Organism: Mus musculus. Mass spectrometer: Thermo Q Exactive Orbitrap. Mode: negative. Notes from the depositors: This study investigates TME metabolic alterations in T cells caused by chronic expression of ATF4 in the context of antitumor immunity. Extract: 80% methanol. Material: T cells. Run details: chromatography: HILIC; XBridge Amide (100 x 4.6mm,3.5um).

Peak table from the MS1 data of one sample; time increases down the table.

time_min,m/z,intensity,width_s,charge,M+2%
3.15,166.051,1.2e5,8,-,-
3.15,267.124,1.2e5,17,-,-
3.15,311.259,1.1e5,8,-,-
3.15,376.188,1.0e5,5,-,-
3.15,179.071,9.6e4,17,-,-
3.15,248.973,7.5e4,58,-,-
3.18,162.894,5.0e5,8,-,-
3.18,160.897,5.0e5,8,-,-
3.18,226.979,3.6e5,7,-,-
3.18,130.051,3.6e5,10,-,-
3.18,120.901,2.6e5,8,-,-
3.18,264.934,2.3e5,7,-,-
3.18,194.989,2.2e5,8,-,-
3.18,199.017,2.0e5,5,-,-
3.18,313.239,1.9e5,13,-,-
3.18,143.050,1.6e5,7,-,-
3.18,538.145,1.6e5,7,-,-
3.18,164.891,1.5e5,10,-,-
3.18,536.148,1.5e5,7,-,-
3.18,226.120,1.3e5,124,-,-
3.18,209.155,1.3e5,7,-,-
3.18,207.139,1.0e5,20,-,-
3.18,130.072,9.3e4,27,-,-
3.18,205.073,7.0e4,100,-,-
3.21,513.091,4.7e5,7,-,-
3.21,287.223,4.7e5,7,-,-
3.21,371.060,3.0e5,7,-,-
3.21,281.059,3.0e5,7,-,-
3.21,255.124,2.8e5,10,-,-
3.21,152.035,2.7e5,8,-,-
3.21,299.223,2.1e5,10,-,-
3.21,602.455,1.9e5,7,-,-
3.21,130.047,1.8e5,45,-,-
3.21,223.134,1.4e5,13,-,-
3.21,183.103,7.7e4,12,-,-
3.21,184.073,7.6e4,139,-,-
3.21,327.291,7.2e4,13,-,-
3.23,197.155,3.0e5,13,-,-
3.23,217.119,2.0e5,8,-,-
3.23,235.170,1.9e5,7,-,-
3.23,130.095,1.9e5,13,-,-
3.23,219.984,1.6e5,7,-,-
3.23,277.145,1.5e5,7,-,-
3.23,360.239,1.3e5,8,-,-
3.23,273.207,1.1e5,7,-,-
3.23,207.089,9.1e4,53,-,-
3.23,154.087,8.5e4,150,-,-
3.23,119.031,7.5e4,47,-,-
3.23,151.024,6.9e4,27,-,-
3.23,197.118,6.3e4,12,-,-
3.26,155.071,4.3e5,13,-,-
3.26,305.176,3.8e5,8,1,-
3.26,283.228,3.5e5,8,1,-
3.26,486.222,2.4e5,7,-,-
3.26,277.181,2.1e5,8,-,-
3.26,225.062,2.1e5,8,-,-
3.26,408.206,1.8e5,7,-,-
3.26,319.228,1.7e5,10,-,-
3.26,192.067,1.6e5,8,-,-
3.26,163.040,1.3e5,17,-,-
3.26,211.170,1.3e5,13,-,-
3.26,287.150,8.2e4,22,-,-
3.26,653.539,7.6e4,30,-,-
3.26,293.125,6.6e4,32,-,-
3.26,182.057,6.1e4,22,-,-
3.26,301.129,6.0e4,14,-,-
3.29,169.087,4.6e5,12,-,-
3.29,459.166,3.8e5,7,-,-
3.29,259.191,1.7e5,7,-,-
3.29,335.236,1.5e5,7,-,-
3.29,165.041,1.2e5,7,-,-
3.29,401.161,8.4e4,10,-,-
3.29,251.129,6.3e4,12,-,-
3.29,330.192,5.4e4,8,-,-
3.32,437.137,3.5e5,7,-,-
3.32,311.092,3.2e5,8,-,-
3.32,362.172,2.8e5,7,-,-
3.32,257.139,2.8e5,8,-,-
3.32,255.197,2.7e5,14,-,-
3.32,444.167,2.5e5,7,-,-
3.32,273.134,1.9e5,12,-,-
3.32,378.167,1.9e5,8,-,-
3.32,229.181,1.0e5,7,-,-
3.32,130.104,9.5e4,30,-,-
3.32,92.012,7.0e4,53,-,-
3.32,167.046,5.9e4,53,-,-
3.32,126.020,5.2e4,30,-,-
3.32,271.155,5.0e4,27,-,-
3.32,359.208,4.9e4,15,-,-
3.32,211.098,4.7e4,19,-,-
3.35,305.189,1.7e5,7,-,-
3.35,89.003,1.1e5,12,-,-
3.35,198.114,6.5e4,34,-,-
3.37,285.244,2.2e5,10,-,-
3.37,150.002,1.9e5,7,-,-
3.37,289.166,1.4e5,19,-,-
3.37,89.002,1.3e5,65,-,-
3.37,99.045,7.8e4,32,-,-
3.37,141.056,5.8e4,13,-,-
3.37,405.250,5.2e4,12,-,-
